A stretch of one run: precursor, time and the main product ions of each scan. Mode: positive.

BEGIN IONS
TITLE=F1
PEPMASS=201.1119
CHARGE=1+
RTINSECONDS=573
111.083 25
129.070 82
144.185 5
147.092 6
155.072 5
169.000 7
171.053 4
173.140 4
183.091 100
END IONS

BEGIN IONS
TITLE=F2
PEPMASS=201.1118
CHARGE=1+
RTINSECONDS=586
111.085 29
129.060 90
147.057 8
169.035 9
173.132 6
183.057 100
END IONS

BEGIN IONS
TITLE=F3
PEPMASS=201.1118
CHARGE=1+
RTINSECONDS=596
111.130 28
129.103 85
147.106 7
155.125 5
157.096 5
159.119 5
169.098 10
173.123 10
183.127 100
END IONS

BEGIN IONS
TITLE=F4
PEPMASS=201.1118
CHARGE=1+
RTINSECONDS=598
111.094 34
129.091 91
147.048 7
155.066 5
157.050 5
159.056 4
169.059 10
173.072 12
183.081 100
END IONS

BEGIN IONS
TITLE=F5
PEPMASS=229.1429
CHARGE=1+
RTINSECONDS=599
111.120 5
129.102 37
141.128 5
147.092 40
193.149 10
197.086 8
201.124 5
211.166 100
END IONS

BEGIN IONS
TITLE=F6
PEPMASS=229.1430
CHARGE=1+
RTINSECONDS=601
111.094 7
129.101 36
147.067 43
193.135 11
197.034 8
201.085 4
211.123 100
END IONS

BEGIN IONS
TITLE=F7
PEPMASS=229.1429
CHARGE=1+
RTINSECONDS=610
111.133 6
129.101 34
141.140 5
147.051 41
187.101 4
193.087 11
197.066 9
201.149 5
211.104 100
END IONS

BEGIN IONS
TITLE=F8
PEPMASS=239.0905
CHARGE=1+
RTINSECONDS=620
179.083 100
193.081 58
221.083 81
END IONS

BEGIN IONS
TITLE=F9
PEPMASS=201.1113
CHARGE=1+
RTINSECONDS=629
111.083 22
129.094 86
169.186 6
173.108 7
183.145 100
END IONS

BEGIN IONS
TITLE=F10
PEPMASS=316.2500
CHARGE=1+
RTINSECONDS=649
155.173 18
255.252 5
256.303 14
257.263 100
298.302 4
END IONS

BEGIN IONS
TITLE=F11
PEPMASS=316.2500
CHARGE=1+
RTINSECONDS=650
155.183 18
255.242 4
256.294 12
257.263 100
END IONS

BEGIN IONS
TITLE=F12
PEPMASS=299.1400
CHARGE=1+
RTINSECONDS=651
198.103 6
211.131 6
212.144 7
225.160 7
226.148 14
227.179 6
238.171 7
239.156 17
240.165 23
253.187 5
254.193 16
255.224 19
256.214 7
257.178 20
269.180 5
271.190 100
272.219 8
281.244 9
282.186 15
284.184 28
END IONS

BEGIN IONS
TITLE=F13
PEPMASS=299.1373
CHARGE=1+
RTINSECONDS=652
198.104 5
211.137 7
212.161 7
225.116 7
226.142 13
227.149 6
238.160 7
239.149 18
240.158 21
253.186 7
254.186 16
255.205 16
256.202 7
257.185 18
269.179 5
271.201 100
272.184 10
281.208 12
282.187 16
284.161 28
END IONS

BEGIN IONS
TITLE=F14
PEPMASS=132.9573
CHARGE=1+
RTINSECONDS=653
86.072 7
87.041 12
88.958 82
101.024 52
105.086 100
END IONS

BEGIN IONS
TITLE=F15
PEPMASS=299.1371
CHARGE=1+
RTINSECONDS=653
198.090 7
211.139 6
212.142 8
225.154 7
226.158 15
227.170 6
238.176 6
239.172 18
240.161 21
253.205 6
254.193 14
255.192 18
256.207 8
257.186 17
269.191 5
271.227 100
272.223 11
281.211 11
282.192 15
284.206 24
END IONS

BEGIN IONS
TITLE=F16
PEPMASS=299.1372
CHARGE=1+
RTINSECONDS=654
198.103 6
211.131 6
212.138 7
225.159 7
226.127 13
227.145 6
238.181 7
239.166 18
240.162 24
253.215 6
254.197 16
255.202 17
256.211 9
257.205 17
269.206 5
271.199 100
272.208 13
281.228 13
282.208 16
284.183 29
END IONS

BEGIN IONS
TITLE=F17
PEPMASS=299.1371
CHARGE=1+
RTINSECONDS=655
198.072 6
211.116 5
212.137 7
225.152 7
226.159 13
227.137 5
238.154 7
239.142 17
240.159 23
253.147 6
254.171 14
255.186 15
256.160 8
257.184 19
269.198 5
271.203 100
272.200 11
281.201 12
282.172 16
284.174 28
END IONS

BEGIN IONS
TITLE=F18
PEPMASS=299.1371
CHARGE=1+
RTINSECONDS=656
198.134 6
211.133 5
212.169 6
225.157 7
226.128 13
227.151 5
238.160 6
239.158 17
240.173 22
253.150 6
254.195 17
255.219 16
256.187 6
257.169 17
269.211 5
271.193 100
272.209 11
281.235 12
282.208 16
284.175 30
END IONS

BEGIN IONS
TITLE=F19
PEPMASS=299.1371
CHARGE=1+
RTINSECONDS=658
198.086 6
211.121 6
212.141 8
225.144 6
226.153 11
227.151 6
238.175 7
239.207 18
240.163 22
253.159 6
254.198 16
255.220 16
256.209 8
257.185 18
271.236 100
272.202 13
281.234 12
282.211 16
284.193 28
END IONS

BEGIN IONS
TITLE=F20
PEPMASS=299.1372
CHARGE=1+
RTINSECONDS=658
198.064 5
211.128 5
212.142 7
225.147 5
226.160 13
227.169 4
238.205 7
239.168 17
240.179 22
253.142 5
254.192 15
255.247 17
256.223 8
257.187 17
271.221 100
272.198 13
281.276 14
282.188 17
284.212 23
END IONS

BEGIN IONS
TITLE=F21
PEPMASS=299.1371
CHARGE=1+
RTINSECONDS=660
198.066 6
211.145 6
212.140 6
225.118 5
226.127 12
227.138 6
238.132 6
239.181 16
240.200 21
253.210 6
254.193 16
255.186 18
256.158 7
257.174 18
269.238 5
271.208 100
272.196 12
281.250 16
282.159 18
284.184 28
END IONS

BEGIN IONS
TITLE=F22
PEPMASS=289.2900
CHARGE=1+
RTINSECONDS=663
88.105 25
106.125 100
107.091 7
270.319 19
271.316 6
END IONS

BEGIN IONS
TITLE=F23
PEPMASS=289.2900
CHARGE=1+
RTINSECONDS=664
88.125 100
102.130 8
107.120 37
END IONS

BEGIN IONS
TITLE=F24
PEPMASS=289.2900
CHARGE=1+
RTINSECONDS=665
88.116 26
106.123 100
107.111 8
END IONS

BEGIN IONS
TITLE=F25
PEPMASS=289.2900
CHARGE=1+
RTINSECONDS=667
88.122 36
89.119 4
106.143 100
END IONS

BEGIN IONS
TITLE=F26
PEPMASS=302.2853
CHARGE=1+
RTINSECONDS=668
104.101 12
131.125 6
132.135 35
158.187 4
173.145 9
183.176 17
201.164 83
202.160 32
207.173 5
228.269 7
246.267 14
285.252 100
END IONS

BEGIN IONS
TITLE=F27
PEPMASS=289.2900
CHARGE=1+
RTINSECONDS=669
103.139 12
107.147 100
272.263 6
END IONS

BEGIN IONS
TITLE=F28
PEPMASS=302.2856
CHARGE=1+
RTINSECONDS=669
103.096 6
104.127 16
131.122 9
132.111 52
155.160 5
158.165 6
173.154 13
176.176 5
183.159 21
201.169 100
202.138 38
207.187 5
228.226 7
246.289 16
285.298 88
END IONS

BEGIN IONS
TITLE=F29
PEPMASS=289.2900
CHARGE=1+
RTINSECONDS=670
102.122 18
106.129 100
107.127 14
END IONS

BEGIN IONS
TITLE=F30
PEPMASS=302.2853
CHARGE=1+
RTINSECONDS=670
103.079 8
104.099 23
131.132 17
132.079 67
141.070 4
150.092 6
155.105 5
158.150 12
173.150 12
176.221 6
183.158 18
201.142 100
202.131 39
207.189 4
220.180 4
228.230 9
246.283 16
285.196 69
END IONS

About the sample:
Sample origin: Homo sapiens
Mass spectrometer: LTQ Orbitrap Velos (Thermo Scientific)
Run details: material: maternal plasma
Project: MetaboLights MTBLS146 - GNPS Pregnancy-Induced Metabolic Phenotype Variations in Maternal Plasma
